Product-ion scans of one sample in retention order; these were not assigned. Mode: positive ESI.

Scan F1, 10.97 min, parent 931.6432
peak_mz = 117.0937 157.1027 175.1323 206.1389 244.1641 389.2473 447.2923 505.3295 563.3734 619.3963 621.4266 679.4590 680.4703 737.4992 795.5400 853.5846 929.6172 931.6382
RelativeIntensity = 6 6 12 5 5 5 7 12 6 4 5 6 5 6 8 6 21 100

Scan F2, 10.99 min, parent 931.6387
peak_mz = 157.0995 186.1231 244.1673 273.1846 371.2402 389.2435 447.2900 505.3373 563.3753 621.4166 622.4164 679.4578 680.4595 737.4948 795.5373 853.5792 929.6144 931.6387
RelativeIntensity = 7 7 4 4 5 6 10 4 6 6 6 7 4 4 5 7 17 100

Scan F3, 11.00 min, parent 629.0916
peak_mz = 155.0797 351.2211 351.2505 371.2343 380.2440 389.2475 389.3042 429.2852 447.2893 481.2485 505.3311 525.3467 561.3556 563.3805 612.3945 621.4175 626.6555 629.0880
RelativeIntensity = 9 12 9 14 18 17 9 12 20 9 18 12 10 18 9 18 10 100

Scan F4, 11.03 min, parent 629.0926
peak_mz = 101.0768 117.0904 174.0704 303.1605 322.2090 327.2272 331.2068 371.2380 409.7611 438.2909 447.2865 505.3402 555.3661 563.3700 604.8299 621.4188 622.4163 629.0939
RelativeIntensity = 12 24 12 13 17 12 14 14 11 13 19 12 20 14 12 20 17 100

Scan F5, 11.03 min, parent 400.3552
peak_mz = 98.9222 98.9597 115.9651 117.9589 119.9519 126.9675 151.9813 161.9641 162.9852 174.9898 176.9979 201.0060 247.9250 310.1827 353.9498 384.3235 397.9642 400.3568
RelativeIntensity = 4 4 10 7 3 5 6 5 5 3 4 3 4 3 4 4 4 100

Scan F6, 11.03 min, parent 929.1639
peak_mz = 99.0801 117.0904 157.1004 175.1357 215.1464 331.2106 389.2504 447.2946 563.3687 564.3802 621.4223 679.4584 680.4550 737.5047 795.5521 796.5434 853.5719 911.6161
RelativeIntensity = 62 67 91 76 54 78 89 92 100 75 52 56 57 61 78 76 50 68

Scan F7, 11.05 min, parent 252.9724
peak_mz = 74.9368 115.9645 117.9607 133.0966 133.9716 135.9739 137.9653 161.1152 165.1366 167.1247 184.9768 190.0559 211.1060 213.0368 222.1019 235.1109 236.0106 240.1114
RelativeIntensity = 11 100 52 8 9 9 9 8 10 9 9 9 9 11 9 9 8 9

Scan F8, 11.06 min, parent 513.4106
peak_mz = 88.0767 130.9998 151.0051 158.9652 201.1751 255.0504 256.2607 257.2663 269.1343 283.2619 373.2251 421.2263 469.3803 479.0185 510.3148 510.4675 511.4156 513.4102
RelativeIntensity = 8 7 7 8 8 7 14 8 9 12 8 7 13 8 10 7 12 100

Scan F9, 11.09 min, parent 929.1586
peak_mz = 117.0913 157.1010 175.1345 186.1206 233.1772 273.1883 302.2117 331.2094 389.2471 447.2922 505.3351 621.4185 622.4165 679.4561 680.4511 737.5141 853.5857 911.6188
RelativeIntensity = 93 52 61 100 68 62 58 52 60 75 67 92 62 87 54 66 67 54

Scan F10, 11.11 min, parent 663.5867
peak_mz = 117.0632 124.9358 184.0723 200.0603 247.2029 256.0609 271.2090 289.2516 291.2264 313.2381 344.2198 353.1836 358.7188 359.2204 383.1750 599.0169 661.4437 663.5883
RelativeIntensity = 8 8 9 8 10 7 7 8 14 8 9 8 8 7 7 8 11 100

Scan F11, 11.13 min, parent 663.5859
peak_mz = 155.0104 193.0076 226.9538 245.1278 250.1443 327.1877 333.2487 365.1361 403.6672 455.4196 456.1368 495.2635 539.1207 608.5020 660.4790 660.5239 661.4520 663.5884
RelativeIntensity = 6 6 7 7 6 7 6 6 8 6 6 12 6 6 8 7 17 100

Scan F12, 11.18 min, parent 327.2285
peak_mz = 115.9652 116.9722 126.9673 192.8733 210.8865 212.8770 215.8886 217.8830 220.8669 232.8655 233.9004 235.8967 238.8806 240.8679 243.8846 245.8817 325.2151 327.2284
RelativeIntensity = 11 9 10 11 10 7 16 10 17 8 15 13 30 8 8 10 14 100

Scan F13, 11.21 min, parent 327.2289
peak_mz = 115.9641 116.9704 158.9946 194.8711 203.8890 210.8820 215.8899 217.8872 220.8684 230.8904 233.8981 238.8813 243.8823 244.8835 245.8808 251.9090 256.8864 327.2285
RelativeIntensity = 15 15 9 11 9 13 31 14 10 15 12 12 11 9 10 9 10 100

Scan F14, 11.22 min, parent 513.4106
peak_mz = 158.9702 172.0637 207.0638 228.2317 254.1433 256.2628 271.0093 271.2515 283.2582 284.2639 291.2021 327.2271 343.2170 350.3316 413.0299 445.1154 511.3931 513.4105
RelativeIntensity = 8 11 7 9 8 14 7 8 29 11 8 10 8 8 7 7 7 100

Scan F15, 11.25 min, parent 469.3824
peak_mz = 120.9926 167.0142 172.0505 185.0119 189.0081 196.0739 215.8807 227.0376 238.1257 263.1060 305.2070 321.9771 339.1758 341.1804 343.2136 427.2118 467.2426 469.3834
RelativeIntensity = 8 6 5 6 6 6 6 5 6 6 6 6 8 8 10 6 7 100

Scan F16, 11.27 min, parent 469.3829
peak_mz = 83.0521 157.0164 179.1116 183.1861 184.9849 189.0043 194.0472 195.1175 197.0241 199.0144 213.0228 223.0911 253.0796 259.0786 304.2412 329.1752 421.2548 469.3846
RelativeIntensity = 8 6 6 6 6 7 6 6 6 7 6 6 6 7 6 7 6 100

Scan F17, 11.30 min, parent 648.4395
peak_mz = 98.9894 157.1115 215.1482 244.1849 331.2153 389.2480 409.2668 447.3000 467.3111 468.8106 496.8158 516.3359 525.3511 563.3833 621.4141 645.4907 646.4843 648.4371
RelativeIntensity = 10 9 10 9 14 16 10 15 12 9 9 11 10 10 17 17 12 100

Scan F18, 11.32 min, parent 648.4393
peak_mz = 99.0843 186.1209 207.1364 244.1701 245.9867 301.2082 342.2176 372.2465 390.2499 438.2866 447.2931 496.8290 505.3351 554.3743 580.2129 645.4771 646.4970 648.4376
RelativeIntensity = 12 15 9 10 11 9 14 11 11 18 10 11 16 18 10 13 10 100

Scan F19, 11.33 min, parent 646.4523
peak_mz = 315.1865 331.2310 352.2354 380.2416 389.2516 395.2488 409.2661 447.2901 467.2987 467.8066 496.3181 505.3288 506.3262 525.3463 554.3774 612.9030 620.4058 621.4122
RelativeIntensity = 67 46 44 99 100 43 70 79 56 46 55 59 60 58 66 43 43 55

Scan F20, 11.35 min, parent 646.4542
peak_mz = 115.0747 175.1359 186.1209 313.2015 315.1904 331.2119 380.2487 389.2514 445.2706 447.2856 467.3048 467.8039 496.3139 525.8374 554.3601 563.3699 583.8895 621.4158
RelativeIntensity = 50 60 65 87 65 61 75 66 57 100 57 52 93 42 54 47 42 77

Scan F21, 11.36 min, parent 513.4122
peak_mz = 97.1038 121.0998 168.0407 201.0934 211.0887 229.2293 237.1115 256.2650 282.2827 283.2629 284.2677 303.2366 357.1281 398.9723 423.1500 445.1573 453.0937 513.4088
RelativeIntensity = 7 8 6 7 7 7 7 15 8 18 13 8 7 8 8 7 10 100

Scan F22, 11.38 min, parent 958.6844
peak_mz = 117.0939 157.1001 157.1223 175.1324 233.1798 313.1885 331.2078 445.2664 505.3377 564.3846 603.4033 621.4128 679.4464 680.4582 738.5294 795.5426 853.5712 911.6255
RelativeIntensity = 54 74 70 68 61 60 52 54 46 67 51 68 65 46 76 100 47 46

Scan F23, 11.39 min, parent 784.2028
peak_mz = 117.0922 124.0885 186.1260 313.2047 389.2451 409.2692 410.2730 438.2827 447.2936 467.3047 496.8280 525.8538 554.3809 583.3925 641.4232 738.4916 778.6255 784.2023
RelativeIntensity = 20 19 27 17 15 25 15 20 15 21 16 16 16 21 15 16 14 100

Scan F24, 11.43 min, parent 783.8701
peak_mz = 157.1267 186.1239 215.1416 233.1806 331.2073 351.2206 401.7640 409.7615 438.2915 447.2992 467.3037 467.8021 496.3280 554.8780 582.8824 621.4161 679.4583 783.8666
RelativeIntensity = 20 17 10 16 12 17 16 11 13 17 19 10 20 13 10 13 11 100

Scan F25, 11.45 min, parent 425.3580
peak_mz = 142.9971 152.9958 164.9935 167.0136 167.0338 170.9955 172.9905 173.0075 174.9911 176.9877 181.0490 185.0072 186.9809 189.0062 190.9989 198.9972 199.0233 425.3572
RelativeIntensity = 15 13 15 20 15 23 28 14 13 19 15 34 14 20 14 17 21 100

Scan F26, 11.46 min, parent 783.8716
peak_mz = 117.0911 173.1551 186.1221 273.1864 380.7444 389.2536 409.2625 438.2824 447.2884 448.2973 467.3069 467.8071 496.3237 554.3711 622.4255 680.4548 748.4888 783.8713
RelativeIntensity = 21 12 21 12 10 11 18 11 19 10 28 16 20 14 14 12 14 100

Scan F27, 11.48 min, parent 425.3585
peak_mz = 115.9646 116.9836 132.9972 141.0195 152.9963 154.9930 170.9952 173.0115 174.9879 181.0570 185.0092 189.0048 191.0004 199.0011 199.0285 213.0410 221.0810 425.3588
RelativeIntensity = 21 15 18 22 15 15 30 16 24 21 17 19 23 23 25 17 17 100

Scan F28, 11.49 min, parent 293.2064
peak_mz = 115.9636 116.9738 117.9594 119.9562 134.9559 135.9716 153.9356 153.9726 153.9924 161.9666 178.9733 185.9703 208.2105 215.1453 247.9646 249.0614 262.0498 266.1101
RelativeIntensity = 100 12 56 14 11 20 11 11 14 11 13 13 11 12 11 13 11 11

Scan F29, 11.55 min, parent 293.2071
peak_mz = 100.9549 105.0683 109.0976 115.9643 117.9589 119.9558 121.9565 125.9620 133.9717 135.9646 136.9956 157.0637 158.9598 159.0805 211.9456 229.9514 231.9548 247.9639
RelativeIntensity = 9 11 11 100 53 25 8 9 10 14 10 8 9 9 14 8 12 9

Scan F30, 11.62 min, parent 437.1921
peak_mz = 147.1270 151.1101 159.0002 161.0294 181.0160 189.0052 229.0335 242.2845 262.8515 267.1031 270.3094 271.0811 303.1222 307.1291 351.1876 355.1510 369.1960 437.1905
RelativeIntensity = 15 11 12 11 12 13 11 11 13 14 12 14 18 12 15 11 11 100

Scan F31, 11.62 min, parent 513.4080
peak_mz = 102.0905 121.1041 204.9109 215.0636 225.0560 256.2618 257.2613 259.2836 265.9479 283.2591 297.1407 321.2403 327.2195 344.2269 399.1348 511.3748 511.4287 513.4101
RelativeIntensity = 9 11 8 9 8 28 22 7 8 12 8 8 8 7 10 8 10 100

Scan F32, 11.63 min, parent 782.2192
peak_mz = 117.0900 175.1348 322.1981 373.2363 380.2420 389.2495 409.2648 429.2724 438.2821 447.2914 467.3056 496.3293 496.8269 525.8529 554.3730 583.3918 622.4172 670.4437
RelativeIntensity = 73 71 66 73 61 78 66 58 89 100 88 84 72 62 55 77 50 58

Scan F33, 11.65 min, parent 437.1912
peak_mz = 118.0869 127.0418 140.0674 160.9890 171.1156 175.9993 184.9805 205.0474 214.2539 217.0357 270.3125 295.1669 327.2304 343.1655 345.1974 375.1549 435.3489 437.1915
RelativeIntensity = 12 10 11 12 12 13 10 11 10 11 10 10 18 10 12 11 10 100

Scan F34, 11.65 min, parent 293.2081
peak_mz = 91.0536 102.9680 115.9640 117.9592 119.9531 133.9764 135.9714 177.0954 185.9756 188.0523 194.1690 231.0383 233.9904 248.9634 250.1440 251.1290 272.9891 279.1950
RelativeIntensity = 8 10 100 67 8 14 12 9 10 11 9 8 10 9 11 10 9 9

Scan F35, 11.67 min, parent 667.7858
peak_mz = 186.1193 239.7571 244.1661 351.2150 380.2465 430.1705 437.2758 438.7861 447.2905 467.3044 486.3810 500.2345 503.3044 505.3286 564.3846 621.4157 623.0200 667.7836
RelativeIntensity = 13 14 14 19 13 14 21 20 15 20 14 13 18 23 17 19 15 100

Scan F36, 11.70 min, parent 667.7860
peak_mz = 117.0925 175.1320 289.9786 302.2058 311.2989 327.2274 380.2412 401.2741 409.2652 429.2782 447.2969 467.8123 485.3789 487.3284 496.3258 563.3768 573.4715 667.7819
RelativeIntensity = 11 12 9 13 10 8 16 10 14 11 11 14 12 9 8 16 10 100

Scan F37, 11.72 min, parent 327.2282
peak_mz = 115.9644 116.9717 126.9673 192.8702 194.8685 215.8906 217.8833 220.8688 233.8999 238.8779 240.8759 243.8901 244.8879 245.8870 251.9076 261.8955 325.2141 327.2274
RelativeIntensity = 6 5 7 8 5 17 10 9 9 5 9 6 6 7 6 6 15 100

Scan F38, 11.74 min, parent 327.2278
peak_mz = 115.9637 116.9698 118.9694 130.9724 140.9852 161.1378 189.0060 212.8792 215.8889 220.8722 222.8649 227.0434 233.8961 235.8974 243.8832 261.8932 325.2123 327.2268
RelativeIntensity = 6 8 4 5 6 5 5 5 11 8 7 5 10 10 13 7 14 100

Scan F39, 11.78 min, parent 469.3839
peak_mz = 90.9786 172.9928 185.0155 187.0070 190.0090 195.1007 207.0189 213.0220 228.9161 270.3125 273.1467 281.0847 291.1237 301.2115 337.1436 381.2004 467.5354 469.3841
RelativeIntensity = 6 11 10 7 10 6 6 7 7 6 6 7 6 6 7 8 8 100

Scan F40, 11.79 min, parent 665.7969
peak_mz = 117.0910 175.1349 186.1226 215.1461 322.2050 351.2259 371.2401 379.2368 380.2398 409.2678 438.8025 447.2922 496.3207 554.8746 563.3766 564.3791 621.4161 663.5846
RelativeIntensity = 46 43 49 50 43 48 62 69 53 52 44 100 56 43 55 38 65 57

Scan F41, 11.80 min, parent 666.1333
peak_mz = 175.1335 186.1266 233.1714 315.1913 351.7252 371.2265 380.2466 389.2509 409.7709 438.2828 447.2911 448.2908 467.3069 496.8229 505.3329 525.8599 621.4210 663.5862
RelativeIntensity = 45 55 56 44 52 44 60 100 62 50 82 59 64 40 53 40 70 58

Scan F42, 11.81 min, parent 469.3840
peak_mz = 101.9699 135.1175 145.0032 168.9926 170.9916 174.9886 178.8880 203.0286 219.0255 267.1354 295.2009 327.2267 341.1777 376.2451 399.1385 466.5356 467.5386 469.3858
RelativeIntensity = 10 7 9 7 15 7 9 9 13 8 7 7 9 7 8 7 9 100

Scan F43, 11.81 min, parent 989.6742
peak_mz = 186.1234 215.1421 291.2085 331.2212 447.2954 458.1845 505.3281 553.1901 621.4213 646.9431 679.4679 737.4991 738.4874 795.5403 796.5515 853.5841 987.7155 989.6810
RelativeIntensity = 9 8 8 9 15 8 13 8 8 8 10 14 10 8 9 9 10 100

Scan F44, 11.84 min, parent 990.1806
peak_mz = 115.0757 186.1191 233.1683 235.1624 244.1628 291.2186 333.2916 354.2297 389.2399 448.2881 506.3344 563.3755 621.3806 679.4523 795.5423 796.5504 919.6237 990.1821
RelativeIntensity = 12 16 11 8 8 7 8 8 11 12 15 14 8 15 11 7 7 100

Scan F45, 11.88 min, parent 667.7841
peak_mz = 157.1033 233.1747 327.2244 344.2242 380.2412 389.2542 409.2712 438.2788 438.7874 447.2916 467.3120 496.3301 505.3291 526.3470 622.4350 664.5853 666.1189 667.7848
RelativeIntensity = 5 6 8 6 12 12 6 10 9 12 14 7 6 7 7 14 5 100

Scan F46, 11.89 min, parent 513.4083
peak_mz = 102.0892 142.9472 213.0044 251.0185 256.2627 264.1095 274.2757 283.2607 284.2671 325.2094 328.2341 339.2877 343.2160 345.1999 386.8091 411.3261 470.3691 513.4099
RelativeIntensity = 7 7 6 8 26 6 7 15 12 7 9 7 9 8 8 7 7 100

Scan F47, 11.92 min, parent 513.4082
peak_mz = 123.1159 170.9986 179.0023 199.9418 224.9813 256.2609 274.2713 283.2625 345.1992 347.2166 353.1681 362.2053 363.7921 377.2482 399.2536 454.1683 505.3822 513.4089
RelativeIntensity = 10 10 9 9 12 36 10 49 9 10 9 12 10 9 10 9 10 100

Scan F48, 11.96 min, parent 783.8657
peak_mz = 95.0869 124.0883 175.1300 186.1218 268.1694 325.2232 342.2158 389.2502 420.2063 438.2797 447.2822 467.3013 496.3222 525.3507 525.8501 612.3952 680.4615 783.8687
RelativeIntensity = 14 13 21 21 14 15 18 15 14 22 15 31 33 17 17 15 16 100

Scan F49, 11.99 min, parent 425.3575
peak_mz = 131.9881 146.0031 158.9932 167.0371 170.9947 173.0089 185.0131 187.0034 189.0072 198.9979 199.0211 203.0314 270.1001 323.1691 337.1704 339.1721 361.1950 425.3564
RelativeIntensity = 12 13 18 23 23 16 17 24 25 16 17 18 12 13 16 15 14 100

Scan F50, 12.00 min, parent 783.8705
peak_mz = 115.1120 186.1273 313.1987 322.1979 373.2287 381.7517 438.2888 438.3153 439.2762 439.3047 447.2962 496.3234 505.3242 525.8444 554.3690 561.3926 737.5031 783.8683
RelativeIntensity = 14 14 21 12 13 12 19 17 14 11 13 17 16 12 25 11 14 100

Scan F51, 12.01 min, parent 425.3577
peak_mz = 130.9986 141.9911 158.9969 160.9902 170.9943 174.9873 176.9851 181.0159 183.0501 187.0072 199.0024 199.0220 253.1268 299.1759 343.1922 359.2042 423.1985 425.3561
RelativeIntensity = 12 11 19 21 14 17 24 16 13 18 20 24 11 11 11 13 11 100

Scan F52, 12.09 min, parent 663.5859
peak_mz = 108.0887 121.0623 157.0610 201.0338 231.0471 295.1700 314.1951 329.2319 343.2191 349.2306 373.2282 430.1701 496.3294 545.4703 553.3395 661.2788 661.4586 663.5848
RelativeIntensity = 6 8 5 5 6 6 7 6 7 6 7 6 6 6 6 7 8 100

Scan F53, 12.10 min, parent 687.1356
peak_mz = 142.9425 186.1272 324.2274 326.2169 351.2353 352.2198 390.2521 409.2682 430.2856 438.7970 447.2867 487.3252 505.3382 554.3640 641.9372 679.4362 685.4335 687.1304
RelativeIntensity = 9 10 10 11 10 9 16 8 9 9 21 13 10 11 9 10 25 100

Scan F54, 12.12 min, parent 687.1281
peak_mz = 117.0902 149.0110 351.2226 371.2455 438.2835 447.2884 467.8119 496.8231 505.3333 506.3443 525.3488 554.3657 598.9282 653.9387 667.7966 685.2678 685.4324 687.1346
RelativeIntensity = 14 7 11 8 9 14 8 9 8 10 8 12 9 8 8 8 34 100

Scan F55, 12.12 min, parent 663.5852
peak_mz = 131.0086 168.0042 204.0579 298.1761 317.1759 317.2431 327.2266 328.0685 337.1055 340.3210 342.2158 349.2900 359.0985 413.1382 618.4388 660.4459 661.4442 663.5872
RelativeIntensity = 6 7 6 6 6 6 8 7 6 7 5 5 6 5 5 7 7 100

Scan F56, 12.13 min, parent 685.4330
peak_mz = 115.0799 233.1744 235.1656 273.1564 313.2036 389.2525 400.2629 409.2637 447.2992 487.3171 525.8364 555.3768 563.3739 563.4105 583.8821 634.4201 683.6270 685.4333
RelativeIntensity = 26 26 22 21 24 23 22 33 25 27 43 24 26 27 30 21 27 100

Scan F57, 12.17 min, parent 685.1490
peak_mz = 233.1740 244.1637 327.2334 351.2342 389.3017 409.2687 438.2879 438.7889 447.2916 448.2973 467.3079 505.3499 525.3510 525.8461 563.3761 622.4068 671.4480 679.4529
RelativeIntensity = 44 56 54 64 48 57 49 49 85 51 100 62 55 94 57 69 55 52

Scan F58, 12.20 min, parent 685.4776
peak_mz = 175.1373 186.1243 342.2265 343.2323 367.1813 387.2325 437.2710 438.2833 447.2948 448.2853 467.3001 496.3254 505.3267 525.3480 525.8362 679.4581 680.4630 683.3644
RelativeIntensity = 71 73 71 53 56 56 75 99 95 61 94 72 82 90 61 100 81 66

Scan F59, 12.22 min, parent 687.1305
peak_mz = 233.0726 313.1913 371.2472 380.2385 389.2518 409.2670 438.2825 445.2711 467.3077 496.3271 496.8258 505.3303 525.3432 525.8485 621.4074 679.4542 685.4372 687.1300
RelativeIntensity = 4 5 4 5 6 5 6 5 7 5 5 6 7 5 6 6 8 100

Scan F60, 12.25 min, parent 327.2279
peak_mz = 115.9622 116.9728 192.8749 201.8857 205.8648 213.8842 215.8886 217.8825 228.8937 230.8642 232.8702 233.8976 234.9000 238.8766 245.8815 261.8944 325.2085 327.2259
RelativeIntensity = 16 7 9 8 9 7 12 11 8 12 9 8 7 12 7 8 21 100

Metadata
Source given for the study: environmental samples
Instrument: maXis
Preparation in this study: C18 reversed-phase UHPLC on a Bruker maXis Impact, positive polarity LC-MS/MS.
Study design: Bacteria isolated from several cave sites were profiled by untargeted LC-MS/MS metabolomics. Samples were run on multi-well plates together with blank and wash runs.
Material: bacterial isolate
Setting: cave
Project: Cave Bacteria Metabolic Profiling
Tags: Cave Bacteria
Accession: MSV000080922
